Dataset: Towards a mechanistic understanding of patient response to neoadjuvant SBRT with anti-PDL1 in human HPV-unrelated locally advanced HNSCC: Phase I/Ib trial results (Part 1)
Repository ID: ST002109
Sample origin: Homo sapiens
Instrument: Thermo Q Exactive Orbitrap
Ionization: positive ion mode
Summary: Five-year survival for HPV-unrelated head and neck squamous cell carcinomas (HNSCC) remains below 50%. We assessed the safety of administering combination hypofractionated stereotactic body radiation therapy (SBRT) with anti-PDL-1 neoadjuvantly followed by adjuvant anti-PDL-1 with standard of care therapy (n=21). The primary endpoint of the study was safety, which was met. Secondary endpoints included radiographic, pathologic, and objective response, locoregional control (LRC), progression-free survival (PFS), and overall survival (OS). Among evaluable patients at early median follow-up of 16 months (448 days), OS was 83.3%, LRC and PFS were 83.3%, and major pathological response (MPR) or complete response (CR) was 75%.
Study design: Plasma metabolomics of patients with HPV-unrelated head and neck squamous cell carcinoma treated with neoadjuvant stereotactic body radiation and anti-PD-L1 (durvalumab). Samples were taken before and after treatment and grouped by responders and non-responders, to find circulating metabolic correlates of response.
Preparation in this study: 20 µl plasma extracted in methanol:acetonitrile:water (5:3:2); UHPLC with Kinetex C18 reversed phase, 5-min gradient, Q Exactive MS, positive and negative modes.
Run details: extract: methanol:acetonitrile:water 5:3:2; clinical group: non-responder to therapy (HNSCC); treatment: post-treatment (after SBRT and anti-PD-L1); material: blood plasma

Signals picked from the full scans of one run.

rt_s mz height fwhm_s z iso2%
118 87.045 3.7e4 6 - -
118 241.107 2.8e5 2 - -
118 193.122 2.7e5 3 - -
118 240.232 1.4e5 4 - -
118 230.248 1.3e5 2 - -
118 83.487 1.2e5 3 - -
118 302.214 1.0e5 2 - -
118 744.553 6.2e4 9 - -
118 185.077 6.2e4 6 - -
118 297.242 6.0e4 7 - -
118 426.306 6.0e4 2 - -
118 102.075 5.1e4 9 - -
118 213.148 4.1e4 3 - -
118 142.050 3.6e4 5 - -
119 806.569 3.0e5 9 - -
119 502.292 1.7e5 4 - -
119 731.605 1.6e5 9 1 -
119 343.285 1.4e5 6 - -
119 736.575 1.4e5 8 - -
119 217.122 1.2e5 3 - -
119 227.164 1.1e5 2 - -
119 768.552 9.1e4 8 - -
119 85.068 9.1e4 4 - -
119 227.200 7.4e4 4 - -
119 249.148 6.7e4 3 - -
119 209.154 6.6e4 3 - -
119 137.065 5.7e4 2 - -
119 297.167 5.1e4 2 - -
119 814.626 3.9e4 6 - -
119 149.045 3.7e4 4 - -
119 108.045 3.5e4 2 - -
119 740.521 2.9e4 5 - -
119 809.650 2.8e4 2 - -
119 214.180 9.3e4 3 - -
119 185.117 4.3e4 3 - -
119 247.096 3.9e4 5 - -
119 594.312 3.4e4 1 - -
119 272.258 3.1e4 1 - -
119 547.274 2.8e5 2 - -
119 156.138 1.8e5 2 - -
119 277.128 1.2e5 2 - -
119 392.279 1.0e5 2 - -
119 203.091 7.7e4 2 - -
119 157.050 3.9e4 3 - -
119 156.042 3.3e4 6 - -
119 134.060 3.2e4 5 - -
120 569.256 2.4e5 2 1 -
120 776.606 7.4e4 11 - -
120 322.186 6.0e4 3 - -
120 219.138 3.1e4 5 - -
120 636.757 2.5e4 3 - -
120 356.279 2.9e5 2 1 -
120 331.247 2.6e5 2 1 -
120 368.279 1.5e5 2 - -
120 420.258 1.2e5 2 - -
120 789.546 5.1e4 6 - -
120 572.399 4.7e4 2 - -
120 572.371 4.5e4 4 - -
120 199.169 4.3e4 4 - -
120 754.536 4.1e4 6 - -
120 434.303 3.7e4 3 - -
120 223.169 3.7e4 3 - -
120 197.165 3.6e4 5 - -
120 725.555 3.5e4 3 - -
120 89.069 3.5e4 5 - -
120 112.076 3.5e4 3 - -
120 745.555 3.3e4 3 - -
120 156.065 3.2e4 2 - -
120 159.084 2.9e4 3 - -
120 118.050 2.7e4 3 - -
120 240.180 2.6e4 5 - -
120 742.534 2.6e4 5 - -
120 828.538 2.5e4 5 - -
121 295.226 1.9e5 3 1 -
121 812.615 1.5e5 9 - -
121 344.279 1.4e5 2 1 -
121 403.233 1.1e5 2 - -
121 83.487 7.9e4 4 - -
121 353.229 6.3e4 2 - -
121 528.374 4.8e4 2 - -
121 423.288 3.9e4 2 - -
121 293.174 3.8e4 2 - -
121 153.127 3.2e4 4 - -
121 195.993 2.8e4 2 - -
121 241.216 2.6e4 3 - -
121 338.341 2.2e4 3 - -
121 764.596 2.2e4 4 - -
121 429.248 2.5e5 2 1 -
121 546.355 2.4e5 5 1 -
121 254.247 1.0e5 5 - -
121 163.112 9.0e4 2 - -
121 311.185 3.0e4 1 - -
121 146.053 2.2e4 3 - -
121 230.248 2.6e5 1 - -
121 181.122 2.1e5 2 - -
121 526.292 2.0e5 4 1 -
121 163.075 7.5e4 2 - -
121 627.298 6.2e4 2 - -
121 327.216 4.4e4 2 - -
121 352.291 4.2e4 2 - -
121 390.112 2.7e4 1 - -
122 622.342 1.7e5 2 - -
123 597.287 2.8e5 2 1 7
123 620.363 1.5e5 2 1 -
123 454.292 1.4e5 4 1 -
123 85.077 1.2e5 1 - -
123 191.164 8.5e4 3 - -
123 231.138 5.4e4 2 - -
123 233.111 4.7e4 2 - -
123 557.294 3.5e4 2 - -
123 613.261 3.4e4 1 - -
123 193.159 3.2e4 2 - -
123 136.022 3.1e4 4 - -
123 229.180 2.9e4 3 - -
123 283.238 2.8e4 5 - -
123 750.389 2.6e4 2 - -
123 239.164 2.4e4 3 - -
123 118.032 2.2e4 2 - -
123 766.536 1.9e4 3 - -
123 250.178 1.8e4 2 - -
123 285.206 1.8e4 3 - -
123 776.575 1.3e4 3 - -
123 232.154 1.4e5 2 - -
123 83.082 8.4e4 1 - -
123 571.899 7.3e4 4 - -
123 195.174 4.8e4 1 - -
123 109.065 4.4e4 2 - -
123 177.164 3.8e4 1 - -
123 237.109 3.1e4 2 - -
123 90.977 2.5e4 3 - -
123 207.032 2.2e4 3 - -
123 432.310 2.2e4 2 - -
123 256.154 2.1e4 2 - -
123 483.327 1.9e4 3 - -
123 83.076 1.7e4 3 - -
123 330.246 1.6e4 3 - -
123 802.593 1.6e4 4 - -
123 225.185 1.5e4 3 - -
123 273.253 1.4e4 1 - -
123 526.264 1.3e5 3 1 -
123 370.295 1.3e5 2 1 -
123 269.258 9.6e4 3 1 -
123 463.232 8.4e4 3 1 -
123 82.639 8.3e4 2 - -
123 478.292 6.9e4 3 - -
123 268.263 5.2e4 9 - -
123 450.321 5.1e4 3 - -
123 207.138 4.8e4 3 - -
123 192.138 4.3e4 2 - -
123 108.081 3.0e4 3 - -
123 170.154 2.3e4 2 - -
123 226.216 1.9e4 2 - -
123 180.102 1.5e4 3 - -
123 747.604 1.4e4 5 - -
123 322.258 1.3e4 2 - -
123 369.293 1.2e4 6 - -
124 251.127 1.1e5 2 1 -
124 209.117 5.0e4 2 - -
124 302.305 3.4e4 2 - -
125 650.374 1.8e5 2 1 8
125 177.091 9.4e4 3 - -
125 655.329 7.2e4 2 1 -
125 633.347 1.5e4 2 - -
125 671.303 1.0e4 2 - -
125 87.056 8.7e3 3 - -
125 213.983 7.8e3 2 - -
125 327.008 3.1e4 3 - -
125 311.185 2.1e4 3 - -
125 771.571 1.2e4 5 - -
125 809.650 9.3e3 3 - -
125 753.560 9.1e3 4 - -
125 778.421 5.0e4 3 1 -
125 329.005 3.2e4 3 - -
125 329.316 1.1e4 2 - -
125 716.522 9.8e3 4 - -
125 798.598 7.6e3 2 - -
125 294.227 6.9e3 2 - -
125 330.227 5.6e3 3 - -
126 783.376 1.6e4 3 - -
126 270.315 1.4e4 2 - -
126 103.956 6.7e3 10 - -
126 387.192 4.1e4 2 - -
126 305.222 2.5e4 3 - -
126 446.326 1.3e4 2 - -
126 174.149 8.9e3 4 - -
126 120.081 7.7e3 6 - -
126 354.318 6.9e3 2 - -
127 460.269 2.7e5 2 1 -
127 416.214 1.7e5 6 - -
127 453.167 5.7e4 2 1 -
127 119.086 4.8e4 6 - -
127 295.190 3.2e4 3 - -
127 282.279 2.6e4 3 - -
127 488.300 2.5e4 2 - -
127 135.080 2.0e4 3 - -
127 177.055 1.7e4 2 - -
127 122.925 1.4e4 3 - -
127 798.535 1.2e4 5 - -
127 490.352 1.1e4 2 - -
127 153.139 9.1e3 3 - -
127 223.096 8.9e3 4 - -
127 741.525 7.8e3 6 - -
127 225.196 3.8e4 7 - -
127 300.289 1.7e4 3 - -
127 422.326 1.7e4 2 - -
127 172.169 1.7e4 2 - -
127 219.138 6.5e3 2 - -
128 806.452 5.1e4 4 1 -
128 678.406 4.7e4 2 1 -
128 286.143 3.3e4 3 - -
128 811.407 2.3e4 3 - -
128 683.361 1.8e4 3 - -
128 836.462 1.2e4 2 - -
128 211.133 1.0e4 2 - -
128 197.165 1.7e5 4 1 -
129 372.311 1.7e4 4 - -
129 184.170 1.5e4 3 - -
129 212.201 9.8e4 2 - -
129 437.193 7.3e4 6 1 -
129 304.300 5.7e4 4 1 -
129 72.045 4.5e4 3 - -
129 417.217 2.8e4 5 - -
129 135.081 1.7e4 3 - -
129 299.149 1.0e4 3 - -
129 585.270 1.0e4 5 - -
130 146.117 4.9e4 4 - -
130 281.138 3.9e4 5 - -
130 258.279 1.6e4 2 - -
130 122.925 1.4e4 5 - -
130 233.078 1.3e4 11 - -
130 472.342 1.2e4 3 - -
130 608.743 1.1e4 3 - -
130 137.132 9.6e3 4 - -
130 241.104 7.1e3 7 - -
130 174.128 7.0e3 9 - -
130 418.243 9.9e4 2 1 -
130 401.217 3.4e4 2 - -
130 864.494 2.4e4 2 - -
130 423.198 2.3e4 2 - -
130 869.449 1.5e4 3 1 -
130 223.169 5.6e3 3 - -
131 398.326 3.1e4 4 - -
131 302.232 1.9e4 3 - -
131 149.060 1.4e4 3 - -
131 285.206 1.2e4 2 - -
131 170.096 7.0e3 5 - -
131 337.104 7.0e3 2 - -
131 307.188 6.2e3 2 - -
131 132.066 5.2e3 3 - -
131 134.096 5.0e3 3 - -
131 256.300 1.3e5 4 1 -
132 352.357 3.6e4 6 - -
132 279.206 1.6e4 2 - -
132 448.342 1.4e4 3 - -
132 296.295 1.1e4 7 - -
133 241.074 6.5e3 4 - -
133 162.076 5.4e3 5 - -
133 538.149 5.0e3 2 - -
133 159.084 5.0e3 4 - -
134 424.342 1.6e5 3 1 -
134 281.165 4.9e4 4 - -
134 298.346 2.1e4 2 - -
134 604.332 7.6e4 2 1 -
134 155.107 5.8e3 4 - -
134 609.288 3.5e4 2 - -
134 332.331 7.8e3 8 - -
135 474.306 1.1e5 3 1 -
135 467.204 4.9e4 3 - -
135 451.230 3.0e5 3 1 -
135 429.248 2.0e5 3 1 -
135 171.138 5.4e3 4 - -
136 170.117 7.8e3 9 - -
136 100.113 8.1e3 5 - -
136 786.657 8.0e3 3 - -
136 140.011 7.8e3 2 - -
136 103.087 5.5e3 4 - -
137 228.232 9.1e3 3 - -
137 119.061 6.7e3 6 - -
138 167.081 8.3e3 4 - -
138 72.058 5.7e3 4 - -
138 267.172 4.1e4 3 - -
138 82.639 2.9e4 3 - -
138 163.075 1.9e4 3 - -
138 158.092 1.5e4 4 - -
138 136.076 1.5e4 7 - -
138 235.169 1.3e4 2 - -
138 343.154 1.3e4 2 - -
138 368.425 1.2e4 17 - -
138 798.539 1.1e4 5 - -
138 840.524 9.7e3 11 - -
138 391.108 7.2e3 3 - -
138 232.985 1.9e4 8 - -
138 365.136 1.3e4 2 - -
138 118.065 8.1e3 5 - -
138 169.108 6.4e3 6 - -
138 182.081 6.3e3 4 - -
138 140.127 5.8e3 4 - -
139 615.337 1.9e4 2 - -
139 374.098 1.1e4 4 - -
139 279.232 6.7e3 5 - -
139 637.319 2.1e5 2 1 7
139 653.292 4.4e4 2 1 -
139 94.066 2.6e4 3 - -
139 151.087 8.1e3 9 - -
140 332.331 5.1e4 2 1 -
140 660.394 4.0e4 2 - -
140 253.227 2.4e4 3 - -
140 219.174 1.9e4 2 - -
140 399.250 1.7e4 2 - -
140 272.258 1.6e4 4 - -
140 754.535 8.2e3 3 - -
140 85.061 7.9e3 4 - -
140 84.045 2.5e5 11 - -
140 125.071 1.3e5 10 - -
140 76.059 1.6e4 16 - -
140 183.087 1.2e4 5 - -
140 101.108 1.1e4 11 - -
140 86.084 1.0e4 9 - -
140 128.042 9.9e3 10 - -
140 119.082 9.5e3 11 - -
140 103.087 9.4e3 4 - -
140 402.357 8.5e3 2 - -
140 155.106 8.5e3 4 - -
140 429.088 8.1e3 6 - -
140 114.068 8.0e3 2 - -
141 83.486 2.3e4 3 - -
141 130.098 6.7e3 4 - -
141 82.639 2.3e4 3 - -
141 114.063 7.4e3 8 - -
142 279.159 1.0e5 2 1 -
142 400.342 1.0e5 2 1 -
142 149.023 7.0e4 3 - -
142 205.086 2.4e4 2 - -
142 301.140 1.9e4 2 - -
142 190.050 1.6e4 4 - -
142 632.805 7.1e3 3 - -
142 612.168 6.4e3 3 - -
142 795.571 1.2e4 15 - -
142 89.060 9.3e3 18 - -
142 219.123 7.4e3 4 - -
142 180.065 7.1e3 7 - -
142 478.321 5.1e4 2 1 -
142 550.628 1.2e4 2 - -
142 752.558 9.2e3 3 - -
142 236.998 6.5e3 4 - -
143 426.357 1.1e5 4 1 -
143 192.101 9.9e3 10 - -
144 611.167 1.9e4 9 - -
144 390.112 1.4e4 26 - -
144 241.074 1.3e4 4 - -
144 122.084 1.1e4 10 - -
144 669.175 1.0e4 4 - -
144 140.036 8.0e3 4 - -
144 168.113 7.1e3 3 - -
144 85.068 2.2e4 14 - -
144 138.055 1.7e4 23 - -
144 136.076 1.7e4 2 - -
144 220.083 1.3e4 8 - -
144 154.990 7.6e3 5 - -
144 83.040 3.1e4 12 - -
144 224.067 1.5e4 25 - -
144 281.051 1.4e4 21 - -
144 189.077 1.2e4 6 - -
144 116.046 1.2e4 18 - -
144 356.070 1.2e4 14 - -
144 257.114 1.1e4 5 - -
144 79.030 8.8e3 12 - -
144 140.036 7.6e3 4 - -
145 326.378 2.2e4 3 - -
145 315.093 1.2e4 6 - -
145 121.059 1.2e4 17 - -
145 111.044 1.1e4 22 - -
145 151.069 1.0e4 3 - -
145 299.061 1.0e4 20 - -
145 115.070 1.0e4 13 - -
145 162.066 1.0e4 4 - -
145 155.107 9.8e3 11 - -
145 538.149 9.4e3 16 - -
145 160.080 8.5e3 4 - -
145 227.104 8.2e3 3 - -
145 219.107 8.2e3 2 - -
145 178.097 6.8e3 3 - -
145 660.394 2.6e5 2 1 8
145 665.350 2.0e5 2 1 -
145 125.071 1.4e5 5 - -
145 101.043 5.8e4 15 - -
145 389.111 4.5e4 20 - -
145 185.941 3.0e4 2 - -
145 667.176 2.9e4 8 - -
145 681.324 2.8e4 2 - -
145 688.426 2.0e4 2 - -
145 595.156 1.9e4 7 - -
145 142.050 1.9e4 10 - -
145 106.050 1.8e4 9 - -
145 168.065 1.6e4 7 - -
145 112.896 1.5e4 3 - -
145 131.045 1.4e4 14 - -
145 99.045 1.3e4 20 - -
145 144.138 1.3e4 6 - -
145 595.135 1.3e4 21 - -
